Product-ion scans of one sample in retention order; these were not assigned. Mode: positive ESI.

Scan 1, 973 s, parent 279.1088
M/Z|Height
77.040|7.3
90.976|9.8
105.044|11.3
113.026|6.5
121.027|9.8
133.023|7.3
145.080|7.8
147.034|14.6
149.023|100.0
149.046|15.1
149.061|9.0
150.028|12.3
150.038|7.5
154.071|20.9
157.039|10.8
167.036|12.8
167.997|6.8
171.039|25.6
173.050|41.2
183.037|28.9
191.143|7.5
197.115|7.5
201.042|40.9
219.058|59.8
219.093|7.0
220.062|7.0
221.142|7.3
277.255|7.3

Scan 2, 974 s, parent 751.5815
M/Z|Height
87.043|100.0
108.085|27.4
115.076|48.4
157.136|20.9
158.124|22.2
158.144|24.2
203.117|39.2
239.238|23.5
243.197|30.1
256.188|26.1
284.706|24.8
291.221|20.9
299.752|25.5
339.282|30.1
342.742|24.8
342.761|76.5
343.255|20.9
396.259|21.6
405.211|20.9
424.933|21.6
444.836|22.9
508.934|25.5
556.202|21.6
569.382|51.0
575.497|32.7
585.353|43.1
707.438|22.9
749.335|27.4

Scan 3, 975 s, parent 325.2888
M/Z|Height
72.940|55.9
90.980|88.3
94.065|94.1
97.105|91.2
119.086|76.4
126.025|41.2
144.867|44.1
149.027|64.7
186.224|76.4
189.985|61.8
206.005|100.0
219.050|50.0
229.982|47.1
238.876|58.8
241.878|70.6
248.909|50.0
251.127|61.8
254.185|70.6
261.892|55.9
265.080|82.3
279.088|97.0
279.116|85.3
292.060|82.3
295.953|52.9
300.129|64.7
308.145|64.7
323.127|55.9
323.314|97.0

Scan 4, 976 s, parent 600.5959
M/Z|Height
95.080|12.3
133.092|14.2
146.070|12.7
173.076|14.9
184.886|11.9
235.197|16.4
250.174|14.2
258.004|12.3
264.266|41.4
282.281|69.4
282.312|11.9
283.281|21.6
291.067|12.7
295.692|16.0
300.287|37.3
357.334|12.3
415.245|26.9
443.310|12.3
445.035|12.7
481.003|11.9
539.017|17.9
564.537|14.6
565.071|11.9
582.511|13.1
582.545|100.0
582.584|12.3
583.435|13.4
583.557|48.5

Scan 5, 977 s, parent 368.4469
M/Z|Height
97.103|27.4
109.104|31.0
121.065|36.9
128.078|40.5
130.026|28.6
140.070|32.1
152.062|29.8
165.928|28.6
186.124|31.0
191.098|25.0
203.054|61.9
208.047|32.1
214.971|34.5
218.201|31.0
227.132|44.0
243.046|34.5
245.187|31.0
248.202|34.5
248.977|32.1
252.849|26.2
254.991|26.2
307.294|31.0
309.122|25.0
321.978|25.0
329.168|38.1
333.191|42.9
366.214|40.5
368.444|100.0

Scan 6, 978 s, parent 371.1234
M/Z|Height
91.053|18.1
101.069|18.1
129.057|21.5
133.087|23.7
135.015|15.8
170.061|16.9
195.106|15.8
201.015|18.1
212.016|18.6
216.110|15.8
222.085|15.8
227.128|17.5
259.899|15.8
263.149|15.3
268.009|15.8
277.219|18.6
282.227|15.8
283.048|15.8
285.010|70.1
299.066|15.3
302.030|16.9
303.019|41.8
352.213|17.5
368.212|15.8
368.429|100.0
369.229|20.9
369.292|55.4
369.430|91.5

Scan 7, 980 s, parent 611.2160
M/Z|Height
106.947|17.4
167.057|86.2
225.043|36.6
225.058|17.9
239.097|81.7
275.059|16.1
283.261|23.2
285.012|76.3
299.060|90.6
299.114|16.5
300.063|31.2
303.027|23.7
317.181|15.6
355.073|100.0
355.106|24.5
356.075|32.6
357.074|15.2
371.104|38.8
372.098|31.2
373.078|20.1
415.041|15.6
419.003|30.8
421.981|20.5
529.239|15.2
570.378|23.2
579.120|25.9
593.454|16.1
609.354|18.3

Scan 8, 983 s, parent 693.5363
M/Z|Height
87.045|60.2
99.089|33.9
115.075|30.4
117.091|35.7
157.124|46.8
158.123|47.9
163.153|19.9
175.134|96.4
184.066|35.1
233.178|100.0
261.171|59.6
276.190|20.5
276.697|21.6
283.150|31.0
284.704|43.3
285.205|36.8
313.270|22.8
313.730|26.9
329.240|21.0
342.745|35.7
351.257|22.2
354.910|19.3
358.269|29.8
396.272|46.8
412.021|21.0
452.107|20.5
554.906|21.0
644.466|26.3

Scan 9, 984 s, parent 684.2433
M/Z|Height
157.122|23.9
167.058|71.2
175.135|45.7
225.027|23.5
225.046|32.1
233.172|26.3
239.090|81.1
239.100|75.3
282.282|43.2
283.278|27.2
285.014|29.6
292.303|48.2
299.057|35.8
300.290|46.5
310.312|61.7
328.324|56.4
355.071|58.0
359.030|97.1
360.033|31.3
361.033|26.8
373.082|23.9
398.866|24.3
429.093|100.0
430.089|65.0
496.275|24.3
664.453|70.4
666.651|38.3
667.640|28.8

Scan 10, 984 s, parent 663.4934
M/Z|Height
83.094|23.4
109.101|27.3
115.076|24.2
115.124|28.9
117.091|44.5
121.097|26.6
135.116|25.8
157.125|26.6
175.138|56.2
184.073|25.8
203.124|32.0
210.992|25.8
233.182|23.4
295.234|23.4
313.267|24.2
363.173|34.4
393.318|25.0
397.266|26.6
439.206|64.1
440.210|85.9
446.215|29.7
453.308|41.4
468.323|26.6
481.272|27.3
495.267|100.0
495.281|72.7
496.273|27.3
607.373|39.8

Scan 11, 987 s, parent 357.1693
M/Z|Height
90.974|47.6
91.060|57.1
106.075|41.3
120.966|44.4
132.984|50.8
133.087|41.3
144.059|44.4
161.077|42.8
175.033|44.4
220.971|42.8
227.052|47.6
240.144|46.0
240.155|50.8
241.193|57.1
249.228|47.6
264.101|65.1
268.302|46.0
268.317|50.8
283.231|63.5
300.176|47.6
313.032|44.4
323.909|42.8
325.062|42.8
327.049|50.8
340.190|54.0
355.138|41.3
355.184|44.4
355.282|100.0

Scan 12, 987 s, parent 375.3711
M/Z|Height
85.103|100.0
117.093|47.9
145.121|47.9
161.095|62.5
165.164|70.8
179.108|47.9
191.033|64.6
193.076|68.7
195.166|70.8
199.101|50.0
203.107|64.6
209.042|47.9
212.049|77.1
223.033|66.6
237.074|52.1
250.046|68.7
287.194|60.4
290.141|66.6
290.185|47.9
300.007|52.1
301.177|60.4
340.188|50.0
341.094|79.1
343.122|50.0
343.315|50.0
361.332|47.9
373.115|100.0
373.332|50.0

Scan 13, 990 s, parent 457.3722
M/Z|Height
82.944|14.6
105.069|19.3
140.069|15.1
147.984|15.1
167.103|17.0
169.070|12.7
181.082|12.7
184.986|15.1
190.969|15.6
213.007|18.4
220.046|15.1
233.090|49.0
250.176|14.6
251.098|36.8
295.092|14.1
315.077|17.5
319.111|13.7
327.099|13.7
345.220|100.0
346.224|43.9
357.150|15.1
363.222|48.1
363.255|15.1
371.232|13.2
372.172|25.0
455.335|22.6
455.505|13.2
457.377|48.6

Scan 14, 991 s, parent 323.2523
M/Z|Height
115.110|88.6
119.051|68.6
137.018|62.9
139.086|82.9
139.976|80.0
149.019|71.4
165.077|51.4
172.954|54.3
187.097|85.7
193.014|62.9
199.168|51.4
211.094|57.2
216.196|82.9
220.064|60.0
220.137|62.9
231.097|62.9
232.829|88.6
235.871|60.0
243.027|60.0
250.155|62.9
251.168|80.0
264.181|71.4
277.084|62.9
279.162|71.4
280.078|88.6
304.235|71.4
309.992|100.0
321.300|68.6

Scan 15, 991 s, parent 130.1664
M/Z|Height
87.062|21.9
88.112|28.3
100.903|8.0
100.994|6.4
111.920|6.4
120.880|7.5
121.966|100.0
128.082|4.3

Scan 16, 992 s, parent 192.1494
M/Z|Height
77.038|6.9
79.053|6.4
89.040|14.1
90.047|7.5
93.068|8.0
105.035|6.4
105.068|74.0
106.074|13.4
106.994|4.1
107.049|44.7
108.906|14.9
115.053|10.5
123.959|6.4
131.079|5.9
133.066|100.0
134.068|20.6
134.102|5.4
135.045|98.2
135.060|17.5
135.072|4.4
139.967|6.9
148.941|6.9
151.120|6.2
159.083|6.4
161.134|6.7
166.013|7.5
166.125|6.7
181.123|6.9

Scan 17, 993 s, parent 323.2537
M/Z|Height
78.953|65.0
81.881|22.5
92.983|30.0
94.068|80.0
107.058|60.0
121.023|72.5
163.149|82.5
177.878|27.5
200.049|30.0
207.990|52.5
210.001|70.0
215.108|62.5
217.201|47.5
221.076|35.0
221.192|57.5
221.928|72.5
232.017|47.5
232.909|60.0
247.145|50.0
261.127|100.0
278.122|32.5
280.122|72.5
305.146|40.0
313.031|45.0
321.240|70.0
321.305|60.0

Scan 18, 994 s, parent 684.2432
M/Z|Height
117.090|20.8
149.042|47.1
167.056|59.4
223.062|24.6
225.043|65.2
226.040|21.6
239.089|56.1
264.270|41.2
282.277|77.5
282.307|33.3
285.014|27.2
286.010|21.0
299.058|50.0
300.288|37.2
310.314|32.2
310.350|21.6
355.064|38.9
357.151|22.2
359.031|100.0
360.031|42.7
361.027|32.2
418.994|27.8
429.090|70.8
430.085|32.5
475.003|21.0
496.282|24.9
666.633|39.5
667.644|24.6

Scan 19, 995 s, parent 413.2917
M/Z|Height
121.067|4.3
123.117|4.4
147.078|9.3
158.090|5.8
161.099|4.3
171.006|7.3
175.108|4.4
175.141|4.6
189.019|12.8
190.016|4.7
200.996|5.2
206.971|4.1
240.998|5.5
247.154|4.4
271.161|5.0
295.082|4.3
301.141|100.0
302.139|22.8
342.172|4.7
357.154|6.5
361.198|5.0
373.128|9.7
373.296|4.4
381.154|4.9
395.300|4.4
411.317|11.2
411.349|19.9
411.382|4.7

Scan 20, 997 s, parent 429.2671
M/Z|Height
96.928|22.3
126.089|29.5
133.087|21.4
151.022|28.6
158.974|23.2
178.087|21.4
211.059|25.9
211.951|24.1
212.125|22.3
214.130|25.9
239.096|25.0
267.122|21.4
299.169|23.2
299.848|26.8
301.190|31.2
311.295|45.5
313.088|21.4
321.209|28.6
322.088|27.7
334.309|23.2
338.349|28.6
344.143|23.2
361.085|27.7
397.165|22.3
413.172|24.1
427.208|100.0
427.251|62.5
427.321|43.7

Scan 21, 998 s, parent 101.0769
M/Z|Height
71.912|36.0
78.391|40.0
84.070|100.0

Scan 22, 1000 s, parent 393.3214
M/Z|Height
85.101|5.0
97.100|2.3
99.116|2.8
111.117|3.5
113.132|4.2
117.090|4.1
117.105|2.8
121.031|2.0
127.148|4.0
141.163|4.9
149.024|100.0
149.052|5.6
150.027|13.7
151.095|2.4
167.033|15.3
168.038|2.3
183.211|10.3
195.122|2.6
241.256|7.9
299.297|2.6
375.346|2.6

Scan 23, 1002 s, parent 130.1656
M/Z|Height
83.058|18.5
83.065|20.5
86.096|6.2
121.964|100.0

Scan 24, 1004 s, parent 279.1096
M/Z|Height
85.044|4.9
93.030|7.4
94.935|4.8
95.001|4.8
108.971|5.4
121.034|12.5
128.062|7.7
130.073|4.6
149.024|100.0
149.050|7.9
152.068|4.9
153.069|7.0
154.078|10.0
165.089|4.4
171.036|4.6
173.050|13.8
179.142|4.8
180.162|4.6
183.044|10.3
191.064|6.4
201.041|10.7
212.063|4.6
219.062|30.3
219.082|8.5
220.061|11.6
225.118|5.4
259.078|6.2
277.242|4.6

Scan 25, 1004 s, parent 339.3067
M/Z|Height
86.059|45.0
105.035|67.5
116.108|72.5
117.067|67.5
119.061|35.0
133.085|72.5
141.114|60.0
159.123|72.5
163.151|85.0
171.139|67.5
180.061|75.0
189.068|37.5
189.959|67.5
215.202|67.5
250.852|72.5
269.133|97.5
273.095|60.0
291.159|72.5
296.311|75.0
303.160|52.5
306.099|45.0
307.262|77.5
319.082|100.0
322.979|47.5
324.932|67.5
337.331|67.5

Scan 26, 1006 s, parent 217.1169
M/Z|Height
70.998|10.2
81.068|26.1
82.944|33.0
93.070|22.7
106.065|33.0
123.087|34.1
132.986|12.5
140.123|29.6
157.031|100.0
172.103|34.1
177.120|27.3
187.103|27.3
188.149|22.7
197.952|9.1
199.112|27.3
215.240|23.9

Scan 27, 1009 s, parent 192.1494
M/Z|Height
79.054|12.9
89.038|11.5
90.047|6.1
91.055|3.3
95.049|3.2
98.973|2.2
103.055|13.4
105.070|89.1
106.075|15.6
107.048|30.3
108.903|7.8
117.029|2.3
118.043|5.2
121.972|2.0
123.968|4.3
133.065|100.0
134.069|7.3
135.045|76.9
149.935|2.4
176.072|5.1
190.161|2.9

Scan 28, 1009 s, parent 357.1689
M/Z|Height
95.083|9.2
103.080|9.6
123.053|6.5
123.939|7.6
135.004|12.5
147.054|5.8
151.097|6.5
152.975|6.2
161.011|6.2
179.093|6.9
190.902|5.6
195.055|6.7
205.125|5.8
206.115|6.9
214.973|7.8
219.166|6.2
242.970|5.6
259.171|5.6
272.900|5.4
296.093|7.1
307.971|8.3
320.044|5.4
324.091|6.2
341.069|6.2
355.158|100.0
355.268|6.2
355.291|13.2
355.344|10.9

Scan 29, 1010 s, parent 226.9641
M/Z|Height
79.053|6.1
81.070|7.7
90.977|100.0
91.078|3.5
91.961|4.5
95.091|9.6
109.099|19.6
114.953|7.4
118.964|6.4
119.051|10.6
123.117|8.0
127.114|7.4
128.051|6.8
129.887|8.4
149.132|4.5
150.962|7.7
156.113|9.3
158.961|13.5
161.972|12.2
167.062|6.8
167.101|11.3
170.127|10.9
170.143|6.8
184.112|8.7
193.171|8.7
201.080|8.4
213.157|7.4
225.114|8.7

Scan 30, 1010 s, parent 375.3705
M/Z|Height
85.101|70.7
90.975|45.1
90.987|34.1
96.919|40.3
107.083|34.1
125.941|36.6
132.085|39.0
155.071|36.6
157.096|43.9
169.217|40.3
178.046|29.3
184.892|29.3
192.984|40.3
221.044|30.5
240.020|39.0
253.196|68.3
255.065|40.3
268.212|31.7
297.242|35.4
334.147|34.1
357.064|31.7
357.161|72.0
358.151|100.0
359.142|35.4
366.220|35.4
373.116|62.2
373.155|76.8
373.308|30.5
